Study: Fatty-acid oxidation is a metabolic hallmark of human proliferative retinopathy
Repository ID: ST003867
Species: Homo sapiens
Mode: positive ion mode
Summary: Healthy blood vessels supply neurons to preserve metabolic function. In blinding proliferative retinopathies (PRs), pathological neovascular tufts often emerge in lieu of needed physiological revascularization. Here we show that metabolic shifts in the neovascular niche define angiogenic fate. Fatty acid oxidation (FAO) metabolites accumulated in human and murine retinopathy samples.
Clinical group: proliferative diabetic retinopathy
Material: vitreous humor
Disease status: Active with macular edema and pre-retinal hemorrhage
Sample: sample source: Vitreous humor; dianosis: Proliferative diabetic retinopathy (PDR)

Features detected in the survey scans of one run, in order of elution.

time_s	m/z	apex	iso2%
265	173.067	1.0e6	-
265	130.061	7.4e5	-
265	113.034	2.2e5	-
265	87.055	1.1e5	-
265	234.222	8.6e4	-
266	214.084	2.2e5	-
267	77.039	7.9e4	-
267	114.066	5.4e5	-
267	152.071	5.0e5	-
267	658.510	9.8e4	-
268	220.206	9.4e4	-
268	362.254	1.5e5	-
268	124.076	8.8e4	-
269	158.045	6.3e5	-
269	102.066	5.0e5	-
269	206.190	1.0e5	-
269	220.081	5.8e4	-
269	134.045	9.3e5	-
269	116.034	6.9e4	-
269	644.494	6.2e4	-
270	176.055	7.4e5	-
270	88.039	2.2e5	-
270	550.629	8.1e5	8
270	190.071	2.8e5	-
270	271.166	8.4e4	-
271	302.071	3.6e5	-
271	522.597	2.4e5	-
271	172.060	1.3e5	-
271	201.123	7.3e4	-
271	192.175	6.2e4	-
271	415.212	4.2e5	-
271	242.126	1.3e5	-
271	399.251	1.1e5	-
271	155.154	7.7e4	-
271	369.351	7.2e4	-
271	494.566	6.8e4	-
271	111.092	5.9e4	-
271	255.158	5.7e4	-
272	273.168	4.2e5	-
272	588.478	9.6e4	-
272	148.060	8.3e4	-
272	199.083	6.9e4	-
273	152.071	2.8e5	-
273	204.123	2.3e5	-
273	245.174	1.4e5	-
273	169.133	1.2e5	-
273	186.136	6.4e4	-
273	199.168	1.6e5	-
274	231.143	6.4e4	-
274	138.136	5.8e4	-
274	162.112	3.8e5	-
274	160.133	6.4e4	-
274	157.050	5.7e4	-
275	655.316	1.3e5	-
275	225.168	1.3e5	-
275	125.986	9.8e4	-
275	361.366	7.5e4	-
275	142.061	7.3e4	-
275	208.170	6.3e4	-
275	388.394	6.0e4	-
275	114.066	9.3e5	-
275	152.071	5.6e5	-
275	166.086	5.7e4	-
276	326.378	3.2e5	-
276	91.054	1.5e5	-
276	220.206	1.0e5	-
276	132.102	6.8e4	-
276	210.097	5.9e4	-
276	298.347	4.5e5	-
276	376.267	3.7e5	-
276	360.362	3.3e5	-
276	151.168	1.5e5	-
276	167.013	7.1e4	-
276	499.057	6.7e4	-
276	304.154	6.6e4	-
276	276.108	5.9e4	-
277	254.190	1.7e5	-
277	72.081	1.5e5	-
277	82.945	1.5e5	-
277	156.984	1.1e5	-
277	77.039	9.5e4	-
277	171.076	7.4e4	-
277	284.295	6.6e4	-
277	80.948	4.4e5	-
277	154.123	1.2e5	-
277	198.862	7.5e4	-
277	340.394	7.1e4	-
277	438.127	7.0e4	-
277	256.821	6.2e4	-
277	414.019	5.9e4	-
277	196.865	5.8e4	-
278	262.180	9.7e5	-
278	304.300	8.3e5	-
278	99.080	5.9e5	-
278	354.052	3.1e5	-
278	99.044	2.6e5	-
278	270.315	2.3e5	-
278	214.253	2.3e5	-
278	91.054	2.1e5	-
278	336.041	1.8e5	-
